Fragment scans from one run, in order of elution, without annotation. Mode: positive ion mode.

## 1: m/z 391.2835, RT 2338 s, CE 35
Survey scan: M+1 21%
Product m/z	relative abundance [%]
149.0910	100
150.0018	35
167.1406	19
167.9722	17
170.9660	4
209.2351	3
274.1428	7
278.9302	19
280.0813	23
290.2060	4
320.1741	5
321.3113	3
346.1652	4
346.9375	7
350.2990	9
354.2267	17
355.9043	4
370.0373	4
373.9077	24
374.6880	7
375.8219	7
382.9486	12

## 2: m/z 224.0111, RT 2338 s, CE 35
Product m/z	relative abundance [%]
151.8909	4
153.1397	7
182.8749	100
195.0018	5
195.9067	3
200.7901	6
204.9938	8
207.1012	12

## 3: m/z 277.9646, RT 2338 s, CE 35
Product m/z	relative abundance [%]
109.1283	4
175.1697	6
179.1786	9
219.9323	4
221.0030	7
230.9514	29
233.0498	4
235.2138	99
236.2925	29
237.0062	100
237.7345	3
241.0077	3
242.0451	9
246.0056	7
249.9111	13
254.8921	11
256.9831	8
260.2029	22
263.1864	4

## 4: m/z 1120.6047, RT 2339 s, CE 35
Product m/z	relative abundance [%]
414.3370	70
778.3464	30
990.2455	100
1087.4258	20
1093.0371	78
1101.9998	64

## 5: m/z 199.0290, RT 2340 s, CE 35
Product m/z	relative abundance [%]
67.0608	5
68.9940	10
72.0178	4
78.9586	5
81.0502	11
82.9997	21
86.0504	3
93.0600	8
95.0311	9
96.9912	20
100.0774	6
107.0575	11
111.0969	13
114.1026	6
121.0794	12
125.1187	4
128.1337	4
135.1379	4
158.0063	100
163.1378	3
180.1393	5
181.1619	4

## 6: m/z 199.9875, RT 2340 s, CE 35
Product m/z	relative abundance [%]
158.8782	100

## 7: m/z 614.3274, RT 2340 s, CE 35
Product m/z	relative abundance [%]
203.8910	12
303.2679	10
489.0007	11
524.5554	24
528.0901	12
541.5726	51
549.9692	34
552.9696	31
557.4371	31
567.9437	8
569.2292	30
571.0590	21
572.4191	31
573.4525	16
587.7813	6
595.1802	61
596.1985	39
597.0201	100
601.4710	8

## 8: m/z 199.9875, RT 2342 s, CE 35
Product m/z	relative abundance [%]
158.8824	100

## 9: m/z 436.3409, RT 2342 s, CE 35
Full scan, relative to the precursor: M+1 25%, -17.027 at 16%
Product m/z	relative abundance [%]
390.3831	21
391.1032	100
395.3334	4
396.0067	3
417.8669	4
418.8853	7

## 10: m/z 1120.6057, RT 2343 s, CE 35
Product m/z	relative abundance [%]
990.4011	13
1057.2960	44
1059.6219	100
1101.5406	30

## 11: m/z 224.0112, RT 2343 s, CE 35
Product m/z	relative abundance [%]
151.9311	7
152.8976	10
168.0953	3
182.9957	100
196.0921	4
200.8186	6
205.2191	6
206.1888	5
207.1134	15
208.0051	4

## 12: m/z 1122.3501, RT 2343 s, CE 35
Product m/z	relative abundance [%]
349.0506	4
546.1561	4
554.1885	4
567.1355	3
654.2153	4
677.9774	13
766.0610	4
767.3118	4
778.1397	11
779.0991	7
858.3350	4
870.1908	3
878.0778	44
878.9514	6
890.0624	46
891.0684	5
970.1190	5
990.1956	100
991.3387	11
1008.2526	4
1086.4384	4
1104.1948	4

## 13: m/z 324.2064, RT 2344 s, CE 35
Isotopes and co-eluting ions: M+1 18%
Product m/z	relative abundance [%]
212.0849	3
268.1774	100

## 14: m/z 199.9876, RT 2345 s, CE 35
Product m/z	relative abundance [%]
158.8799	100

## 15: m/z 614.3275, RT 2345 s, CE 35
Product m/z	relative abundance [%]
283.3101	6
343.2494	4
359.0745	6
399.4628	8
461.9800	5
485.7592	9
486.9604	7
514.0812	12
524.9598	10
542.6905	12
544.5628	7
552.1237	7
568.1765	35
572.9651	4
575.5879	9
584.8231	29
592.1343	28
596.1052	100
597.0637	49
598.6266	4
602.2936	8
610.0999	13

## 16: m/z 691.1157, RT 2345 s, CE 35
Product m/z	relative abundance [%]
431.4659	21
482.3536	21
542.5511	70
635.0995	67
636.8968	31
644.8533	100
646.7746	30
649.9180	84
654.9367	62
671.3387	43
673.3383	91
682.1978	59
684.8646	79

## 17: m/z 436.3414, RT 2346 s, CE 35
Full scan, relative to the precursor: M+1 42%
Product m/z	relative abundance [%]
148.9841	5
279.1512	4
373.2228	4
390.4631	10
391.1363	100
395.0052	5
417.9841	5

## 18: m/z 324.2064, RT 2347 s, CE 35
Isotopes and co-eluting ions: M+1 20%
Product m/z	relative abundance [%]
212.0358	3
268.1922	100

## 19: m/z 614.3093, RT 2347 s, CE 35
Product m/z	relative abundance [%]
373.3093	10
465.5110	6
478.1219	17
486.2704	5
512.0554	12
514.9724	17
528.9619	8
557.5807	11
558.7685	11
567.9097	49
569.4659	3
571.1841	8
572.8594	41
578.4011	25
588.7770	13
595.9959	100
596.7074	23
598.9462	8
600.5805	6
604.3466	35

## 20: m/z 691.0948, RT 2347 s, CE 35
Product m/z	relative abundance [%]
420.2766	20
505.2053	17
547.0157	36
603.2834	12
611.4521	17
612.4344	32
629.2715	16
634.8286	13
639.3693	24
644.4324	70
646.7372	13
654.9942	42
662.7321	33
672.9973	100
673.6351	64
674.7032	13
675.8049	56
684.0981	8

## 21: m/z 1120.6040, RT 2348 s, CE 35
Product m/z	relative abundance [%]
778.4659	11
878.3982	42
969.8844	80
990.2611	83
1072.4279	42
1073.1282	100
1084.7335	55

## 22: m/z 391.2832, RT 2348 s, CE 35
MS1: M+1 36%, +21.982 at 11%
Product m/z	relative abundance [%]
148.9398	100
149.9755	41
167.0049	39
167.9502	11
197.2067	5
278.9277	9
280.0684	23
311.1533	3
347.7924	6
350.1606	4
351.1012	20
354.2989	7
356.1891	8
365.0282	8
374.3181	26
375.3900	8
383.7033	5

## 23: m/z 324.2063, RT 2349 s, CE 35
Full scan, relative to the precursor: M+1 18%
Product m/z	relative abundance [%]
212.0470	3
268.1735	100

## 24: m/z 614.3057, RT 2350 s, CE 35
Product m/z	relative abundance [%]
354.9930	46
424.9341	23
449.5491	71
482.3644	9
528.9297	10
532.4694	24
554.3587	8
556.7888	55
568.1390	59
569.2300	47
575.3859	10
576.8235	13
578.7534	33
583.5831	99
585.9943	9
586.7719	9
587.6105	9
590.1752	54
591.1236	5
595.4691	23
596.6332	100
602.3115	51

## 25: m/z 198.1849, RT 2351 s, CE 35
Product m/z	relative abundance [%]
66.8918	18
69.0844	49
71.0814	11
72.0780	21
79.0660	21
80.9581	49
82.9539	93
84.9977	6
90.8614	4
92.9216	37
94.9840	53
96.0854	9
96.9724	100
98.9961	5
100.0598	42
107.0032	67
109.0237	14
110.0390	5
111.0791	35
114.0439	31
121.0440	54
124.0817	8
125.0575	17
128.0219	28
135.0406	17
138.0653	9
142.1861	5
157.0180	63
162.9846	17
170.1912	4
180.1692	37

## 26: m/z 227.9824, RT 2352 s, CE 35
Product m/z	relative abundance [%]
186.9418	100

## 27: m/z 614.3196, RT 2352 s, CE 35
Product m/z	relative abundance [%]
242.7574	7
355.2563	12
456.5496	24
458.0488	4
469.9630	13
527.0049	5
533.2285	4
552.5219	4
554.1880	51
558.8754	13
567.6625	6
569.1036	4
569.9058	13
573.1221	5
575.8715	7
577.6858	30
585.5361	32
587.0405	17
588.8654	10
589.7604	18
590.7711	21
595.8693	100
597.1841	4

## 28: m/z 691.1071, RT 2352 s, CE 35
Product m/z	relative abundance [%]
362.7570	11
578.8265	36
608.4207	7
645.1396	28
647.9562	43
648.6923	8
649.6229	37
656.1866	13
660.2127	43
663.7183	34
672.1121	65
672.7809	78
673.4820	100
675.7520	73
680.7769	23

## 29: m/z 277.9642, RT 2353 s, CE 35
Product m/z	relative abundance [%]
96.1307	5
171.1401	4
215.0175	5
231.1765	12
235.0952	92
236.7483	100
243.0023	7
250.2737	5
259.0962	18
260.0742	18

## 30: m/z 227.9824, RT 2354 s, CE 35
Product m/z	relative abundance [%]
186.8849	100

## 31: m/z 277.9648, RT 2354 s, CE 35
Product m/z	relative abundance [%]
174.9448	7
195.1739	5
220.9816	8
229.2245	5
231.0195	17
231.9127	3
235.1325	89
236.8077	100
248.0239	13
249.0129	4
254.2550	7
260.2613	19
263.8782	12

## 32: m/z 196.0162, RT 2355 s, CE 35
Product m/z	relative abundance [%]
88.9398	10
110.0081	4
133.0304	6
138.0919	100
139.1282	13
151.0516	9
151.9749	5
154.9057	73
161.0929	4
176.9691	8
178.0203	4
184.1743	7

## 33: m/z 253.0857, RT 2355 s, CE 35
Product m/z	relative abundance [%]
98.9984	20
115.0529	7
129.0354	5
133.0400	8
137.0206	18
139.8336	6
146.9584	12
148.1863	4
151.0048	91
151.9868	6
157.1878	6
174.9415	18
177.0440	24
181.1611	11
185.2063	5
187.1976	5
191.9545	6
195.0258	39
197.1205	26
207.2427	27
208.9879	8
211.2235	50
212.1730	35
217.2297	17
224.1310	10
225.2421	51
229.0127	6
229.9863	4
232.1507	5
234.2717	27
235.1098	100
238.1023	17
238.8863	11

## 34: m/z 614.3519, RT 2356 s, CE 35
Product m/z	relative abundance [%]
283.1818	18
487.3199	26
501.2498	16
505.6729	17
511.9128	17
515.2301	36
521.8625	20
523.0302	15
540.6417	17
546.0214	23
547.3159	23
554.2448	26
555.5043	19
557.6558	9
558.9831	7
567.9459	37
569.0309	9
569.9326	42
573.1114	100
574.5792	34
595.8236	67
596.5103	4
597.2082	34

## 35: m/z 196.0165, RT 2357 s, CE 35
Product m/z	relative abundance [%]
88.9657	4
137.9927	100
139.1116	10
151.1292	6
152.1249	4
154.8540	70
177.0171	3
178.1368	3
183.9856	6

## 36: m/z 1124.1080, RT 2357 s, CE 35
Product m/z	relative abundance [%]
552.3967	31
765.9148	13
858.1401	52
879.3047	23
972.2870	100
991.2826	20
992.1304	95
1036.4575	74
1105.7550	62

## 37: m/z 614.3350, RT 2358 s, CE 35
Product m/z	relative abundance [%]
237.0377	8
256.9738	9
280.8193	6
347.2872	26
469.2062	18
484.8032	8
534.5461	5
542.3601	6
543.7717	33
567.8148	27
570.9680	10
576.0059	11
578.1259	17
587.1226	6
595.9846	100
596.8756	16

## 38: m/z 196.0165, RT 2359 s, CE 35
Product m/z	relative abundance [%]
89.0211	3
138.0080	100
139.1042	12
151.0385	6
151.9730	5
154.9733	58
175.1778	5
177.1073	3
178.0826	8

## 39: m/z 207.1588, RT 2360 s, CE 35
Product m/z	relative abundance [%]
88.9847	22
133.0534	50
145.0263	35
151.0095	100
165.0193	4
166.0388	7
189.0359	14

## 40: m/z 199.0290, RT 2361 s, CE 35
Product m/z	relative abundance [%]
67.0041	3
69.0600	12
71.0146	4
72.0015	5
79.0531	5
80.9301	12
82.9663	26
84.9595	3
86.0110	4
92.9830	10
95.0061	14
97.0482	18
100.0977	7
106.9689	11
109.0254	3
110.9830	13
114.0572	8
121.0670	9
124.9984	5
128.1194	6
135.0425	4
157.8870	100
180.1904	6
181.0794	5

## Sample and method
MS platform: LTQ-FT (Thermo Fisher Scientific)
Run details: a blank or control run
Project: LC-MS analysis of parsley
